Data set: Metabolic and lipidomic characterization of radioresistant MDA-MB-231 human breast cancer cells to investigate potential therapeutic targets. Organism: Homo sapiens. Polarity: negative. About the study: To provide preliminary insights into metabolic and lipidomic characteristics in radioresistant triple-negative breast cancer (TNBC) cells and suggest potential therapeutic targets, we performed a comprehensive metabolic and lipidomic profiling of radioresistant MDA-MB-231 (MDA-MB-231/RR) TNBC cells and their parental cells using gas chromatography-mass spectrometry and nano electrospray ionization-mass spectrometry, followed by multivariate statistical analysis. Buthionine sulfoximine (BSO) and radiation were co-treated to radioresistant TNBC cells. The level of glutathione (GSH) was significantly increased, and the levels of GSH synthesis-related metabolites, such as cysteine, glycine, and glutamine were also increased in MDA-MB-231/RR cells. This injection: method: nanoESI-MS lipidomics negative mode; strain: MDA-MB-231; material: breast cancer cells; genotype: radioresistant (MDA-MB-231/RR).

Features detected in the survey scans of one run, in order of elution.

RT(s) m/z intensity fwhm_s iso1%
39 844.4 3.5e3 4 -
39 606.4 4.3e3 5 -
39 640.1 4.1e3 7 -
39 1063.6 4.0e3 7 -
39 667.2 3.8e3 4 -
39 1065.4 3.6e3 10 -
39 641.0 3.0e3 6 -
39 818.4 6.7e3 9 74
39 595.4 5.9e3 3 -
39 666.2 5.5e3 4 -
39 632.2 4.8e3 5 -
39 559.5 4.0e3 2 -
39 642.3 3.3e3 2 -
39 638.9 2.8e3 4 -
39 583.0 7.0e3 3 -
39 590.3 5.9e3 2 -
39 759.3 4.9e3 10 -
39 611.6 3.9e3 1 -
39 746.5 3.5e3 7 -
39 549.1 3.4e3 5 -
39 641.0 3.3e3 4 -
39 887.6 5.5e3 5 -
39 579.0 4.9e3 4 -
39 560.1 4.7e3 9 -
39 534.4 4.5e3 3 -
39 656.3 3.6e3 3 -
39 1062.5 3.5e3 6 83
39 614.4 3.3e3 1 -
39 581.4 2.8e3 2 -
40 1040.4 4.7e3 3 -
40 633.0 4.0e3 8 -
40 819.4 4.0e3 7 -
40 776.5 3.1e3 3 -
40 861.6 3.0e3 8 -
40 589.5 2.8e3 1 -
40 595.8 5.2e3 3 -
40 761.6 4.8e3 1 -
40 578.7 3.0e3 1 -
40 1067.9 3.0e3 1 -
40 1058.2 2.9e3 6 83
40 1060.2 2.8e3 4 -
40 760.9 6.6e3 13 -
40 1062.1 3.3e3 12 -
40 625.2 3.1e3 7 -
40 657.1 2.8e3 3 -
40 846.4 2.8e3 7 -
40 747.6 7.1e3 6 62
40 559.2 6.6e3 1 -
40 611.5 5.7e3 7 -
40 812.4 3.7e3 6 55
40 888.6 3.1e3 3 83
40 744.6 3.0e3 4 -
40 1095.8 2.8e3 3 -
40 575.9 5.2e3 3 -
40 549.9 4.4e3 3 -
40 549.2 4.1e3 9 -
40 1071.7 2.9e3 3 -
40 595.2 6.7e3 9 -
40 606.6 5.7e3 2 -
40 567.0 5.2e3 10 -
40 749.6 3.5e3 11 -
40 1062.6 3.5e3 6 -
40 792.5 3.1e3 7 -
40 550.1 4.5e3 10 -
40 1067.0 4.0e3 4 94
40 632.4 3.9e3 2 -
40 618.1 3.7e3 10 -
40 552.3 3.6e3 2 -
40 831.7 3.3e3 5 -
40 590.9 3.0e3 6 -
40 760.9 5.5e3 2 -
40 534.6 5.4e3 3 -
40 600.0 4.7e3 14 56
40 611.6 4.2e3 1 -
40 508.8 4.0e3 5 -
40 588.9 3.8e3 3 -
40 721.6 3.7e3 4 -
40 1040.9 3.0e3 3 -
41 585.6 7.1e3 2 -
41 722.6 3.3e3 5 -
41 582.2 6.2e3 7 -
41 578.3 6.2e3 2 -
41 758.1 4.5e3 5 -
41 834.7 4.3e3 3 -
41 1065.5 4.1e3 18 -
41 775.6 3.6e3 5 -
41 844.4 3.3e3 8 -
41 810.7 3.1e3 2 -
41 624.6 3.0e3 1 -
41 626.2 4.3e3 6 -
41 588.3 4.1e3 2 -
41 556.6 3.6e3 6 -
41 776.6 3.3e3 4 62
41 624.2 3.3e3 6 -
41 865.5 2.9e3 5 -
41 745.7 2.8e3 1 -
41 747.9 5.1e3 1 -
41 633.0 4.6e3 4 -
41 1014.5 3.7e3 3 -
41 1069.5 3.5e3 4 -
41 509.5 3.4e3 1 -
41 1090.3 3.1e3 1 71
41 552.1 4.8e3 4 47
41 600.2 4.7e3 7 -
41 591.3 3.5e3 8 -
41 1062.9 3.5e3 1 -
41 1039.4 3.2e3 10 -
41 805.2 3.1e3 4 -
41 1087.4 3.1e3 15 -
41 1042.6 3.1e3 8 -
41 832.1 3.0e3 3 -
41 640.3 2.9e3 2 -
41 561.2 7.1e3 10 -
41 582.4 7.1e3 7 -
41 818.5 5.6e3 4 -
41 783.1 3.0e3 3 -
41 559.0 7.0e3 9 -
41 630.2 4.9e3 1 -
41 576.2 4.1e3 6 -
41 1040.6 4.1e3 7 -
41 588.1 4.0e3 2 -
41 510.2 3.3e3 12 -
41 583.7 6.9e3 9 -
41 887.6 5.7e3 4 54
41 614.2 5.1e3 9 -
41 809.2 5.0e3 14 -
41 1012.5 3.1e3 14 -
42 750.6 3.7e3 8 -
42 593.1 3.5e3 6 -
42 618.4 3.3e3 2 -
42 617.8 3.1e3 5 -
42 639.2 3.0e3 11 -
42 580.2 5.4e3 9 -
42 834.5 5.0e3 8 -
42 639.9 4.0e3 9 -
42 578.9 3.5e3 4 -
42 777.7 3.5e3 2 -
42 550.6 3.2e3 6 -
42 1041.7 3.1e3 7 -
42 648.3 2.8e3 8 -
42 1057.4 3.0e3 8 -
42 597.3 5.1e3 8 -
42 549.9 4.3e3 3 -
42 775.6 3.4e3 3 -
42 1089.4 3.4e3 5 -
42 1060.3 3.0e3 7 -
42 1013.6 2.9e3 5 -
42 551.1 4.4e3 10 -
42 883.5 3.5e3 5 -
42 1083.9 2.9e3 2 -
42 1078.9 2.8e3 1 -
42 512.1 2.8e3 8 -
42 761.1 7.0e3 11 66
42 1068.7 4.5e3 12 -
42 557.5 2.8e3 1 -
42 576.1 5.5e3 4 -
42 790.3 5.1e3 6 -
42 617.0 4.7e3 8 -
42 766.6 4.2e3 5 -
42 776.7 3.3e3 1 -
42 810.6 3.2e3 2 -
42 606.0 3.1e3 2 -
42 774.8 3.1e3 2 -
42 637.1 2.8e3 11 -
42 666.2 5.7e3 6 -
42 809.8 3.8e3 8 -
42 632.7 3.6e3 4 -
42 1012.4 3.1e3 5 -
42 1042.6 3.0e3 2 -
42 758.9 2.9e3 3 -
42 864.0 2.9e3 1 -
42 1085.6 2.9e3 2 -
43 582.8 6.5e3 3 -
43 611.8 6.2e3 6 -
43 595.3 5.0e3 2 -
43 557.0 4.8e3 12 -
43 835.5 3.9e3 7 -
43 631.0 3.9e3 5 -
43 1043.5 3.4e3 3 -
43 582.8 6.8e3 25 -
43 722.5 3.7e3 9 -
43 549.3 3.5e3 10 -
43 864.7 3.4e3 5 -
43 631.5 2.9e3 1 -
43 598.7 2.8e3 6 -
43 612.0 6.9e3 18 -
43 819.5 4.6e3 4 58
43 642.2 3.7e3 6 -
43 1014.5 2.8e3 7 97
43 606.2 4.4e3 5 -
43 1064.5 4.4e3 9 94
43 834.3 4.2e3 11 -
43 613.6 4.0e3 3 -
43 1039.6 3.9e3 1 -
43 599.3 3.0e3 1 -
43 820.4 3.0e3 5 -
43 548.1 2.9e3 4 -
43 635.9 2.9e3 11 -
43 830.6 2.8e3 6 -
43 593.5 4.9e3 4 -
43 511.3 4.1e3 5 -
43 1067.7 3.9e3 3 -
43 766.5 3.8e3 3 -
43 667.2 3.7e3 7 53
43 534.1 3.5e3 11 -
43 775.6 3.3e3 6 -
43 1070.6 3.2e3 4 -
43 533.0 2.8e3 4 -
43 748.6 6.4e3 11 45
43 719.6 4.8e3 7 55
43 581.9 4.6e3 3 -
43 722.6 3.1e3 3 -
43 628.3 3.0e3 8 -
43 1041.5 3.0e3 4 89
44 567.0 5.2e3 8 -
44 576.0 4.9e3 12 -
44 592.3 4.9e3 2 -
44 750.6 4.6e3 4 45
44 559.4 4.4e3 3 -
44 865.6 3.1e3 1 -
44 644.0 2.9e3 7 -
44 615.7 7.1e3 3 -
44 617.1 5.1e3 10 -
44 774.5 3.7e3 10 -
44 888.8 3.2e3 1 -
44 638.4 3.0e3 5 -
44 759.1 5.3e3 2 -
44 1067.7 4.2e3 7 -
44 509.3 3.8e3 5 -
44 1060.6 3.3e3 2 -
44 605.0 3.2e3 3 -
44 766.5 3.2e3 4 62
44 721.5 3.0e3 4 -
44 744.5 2.9e3 3 -
44 789.7 5.2e3 2 -
44 597.4 5.1e3 9 -
44 776.5 4.4e3 4 -
44 1038.6 3.8e3 7 -
44 783.8 3.7e3 1 -
44 633.1 3.6e3 6 -
44 745.7 2.9e3 5 -
44 613.3 5.4e3 7 -
44 816.4 3.5e3 4 -
44 551.5 3.4e3 1 -
44 1088.6 3.1e3 6 -
44 863.6 5.1e3 9 -
44 1066.4 4.4e3 15 -
44 749.5 3.2e3 1 -
44 622.2 2.8e3 12 -
44 761.5 6.1e3 11 -
44 836.5 3.7e3 11 84
44 1062.4 3.6e3 10 -
44 818.0 3.2e3 2 -
44 634.2 3.2e3 8 -
44 744.6 2.9e3 4 -
44 748.3 2.9e3 1 -
44 591.4 2.9e3 3 -
45 559.0 6.9e3 6 -
45 579.3 5.3e3 8 -
45 775.4 3.2e3 2 -
45 575.6 3.2e3 3 -
45 602.0 3.0e3 6 -
45 883.6 3.4e3 4 52
45 597.0 3.3e3 1 -
45 551.1 3.9e3 14 -
45 637.5 3.1e3 9 -
45 666.2 6.2e3 15 48
45 632.3 4.5e3 12 -
45 762.3 4.1e3 12 -
45 535.9 7.0e3 9 -
45 590.2 5.5e3 6 -
45 1040.5 4.1e3 5 -
45 806.1 4.0e3 8 -
45 846.7 2.9e3 1 -
45 634.3 2.8e3 6 -
45 568.3 6.5e3 4 51
45 561.7 6.1e3 3 -
45 594.8 5.5e3 4 -
45 538.2 4.5e3 3 -
45 599.3 4.3e3 5 -
45 833.3 3.8e3 11 -
45 579.1 3.6e3 1 -
45 1040.3 3.6e3 7 -
45 600.4 3.4e3 2 -
45 762.7 3.3e3 4 -
45 1037.6 3.0e3 8 -
45 592.1 6.6e3 6 -
45 593.5 4.3e3 5 -
45 835.6 4.1e3 6 -
45 508.7 3.7e3 3 -
45 832.4 3.7e3 7 -
45 567.7 3.2e3 1 -
45 576.9 3.2e3 6 -
45 604.6 3.0e3 10 -
45 1058.9 2.9e3 3 -
45 791.5 2.9e3 8 -
46 595.2 7.1e3 6 -
46 580.3 5.6e3 9 -
46 630.9 4.5e3 9 -
46 1066.0 4.3e3 10 -
46 550.1 4.2e3 6 -
46 759.0 3.7e3 4 -
46 639.8 3.4e3 2 -
46 606.7 5.6e3 6 -
46 832.0 3.8e3 1 -
46 511.2 3.7e3 1 -
46 888.6 3.5e3 7 -
46 557.3 3.3e3 2 -
46 587.6 4.7e3 6 -
46 534.4 4.0e3 2 -
46 634.9 3.1e3 18 -
46 1030.5 2.9e3 4 -
46 534.7 6.7e3 2 -
46 612.3 6.4e3 2 -
46 614.0 6.1e3 7 -
46 577.5 4.9e3 8 -
46 1065.2 4.3e3 8 -
46 886.3 4.0e3 1 -
46 540.1 3.8e3 4 -
46 1014.5 3.2e3 11 -
46 1064.1 3.0e3 4 -
46 865.5 2.8e3 5 -
46 626.0 2.8e3 1 -
46 539.1 6.4e3 7 -
46 580.1 4.9e3 5 -
46 1038.7 3.4e3 11 -
46 581.4 3.3e3 3 -
46 510.2 2.9e3 9 -
46 836.7 3.0e3 5 -
46 1036.6 2.9e3 2 -
46 838.5 2.9e3 5 -
46 624.3 3.1e3 5 -
46 1012.8 2.8e3 6 -
46 588.1 5.2e3 4 -
46 758.0 5.2e3 10 -
46 819.5 4.4e3 3 -
46 642.1 4.3e3 3 50
46 640.2 3.8e3 4 -
46 540.2 3.8e3 7 43
46 639.6 3.7e3 4 -
46 831.4 3.5e3 14 -
46 634.3 2.8e3 5 -
46 773.7 2.8e3 4 -
47 887.5 5.6e3 5 -
47 609.8 4.7e3 1 -
47 511.1 4.6e3 11 -
47 631.0 3.7e3 2 -
47 589.0 3.3e3 7 -
47 883.6 2.8e3 4 65
47 608.7 6.3e3 2 -
47 567.3 5.0e3 10 -
47 590.0 4.7e3 3 -
47 626.2 4.0e3 4 -
47 600.0 3.9e3 13 -
47 832.6 3.8e3 2 -
47 599.5 3.3e3 7 -
47 553.2 3.0e3 8 -
47 607.9 6.2e3 2 -
47 790.6 5.8e3 5 47
47 587.7 4.5e3 6 -
47 577.6 4.0e3 1 -
47 1062.5 3.9e3 9 92
47 1086.5 3.0e3 9 -
47 626.6 2.8e3 3 -
47 594.9 5.1e3 1 -
47 510.9 4.1e3 6 -
47 749.5 3.7e3 5 -
47 721.6 3.2e3 6 -
47 618.3 3.1e3 4 -
47 1086.1 3.1e3 2 -
47 750.6 4.7e3 7 -
47 552.1 4.3e3 7 -
47 623.8 3.2e3 9 -
47 804.7 3.1e3 15 -
47 790.4 6.6e3 7 -
47 589.4 3.1e3 5 -
47 596.4 7.0e3 2 -
48 818.4 6.3e3 6 62
48 863.7 5.1e3 4 59
48 509.0 4.7e3 6 -
48 835.6 4.6e3 8 -
48 774.5 3.5e3 7 -
48 1042.6 3.3e3 7 72
48 888.6 3.2e3 7 64
48 784.0 5.0e3 6 -
48 607.6 4.8e3 4 -
48 834.6 3.8e3 5 -
48 833.7 3.3e3 5 -
48 589.8 3.2e3 1 -
48 582.2 6.6e3 7 -
48 666.3 5.9e3 6 -
48 581.2 4.1e3 13 -
48 616.7 3.8e3 4 -
48 864.5 3.0e3 12 -
48 633.9 3.0e3 8 -
48 631.7 2.9e3 3 -
48 606.9 6.3e3 9 -
48 748.6 6.1e3 5 -
48 591.9 5.3e3 3 -
48 614.2 4.5e3 2 -
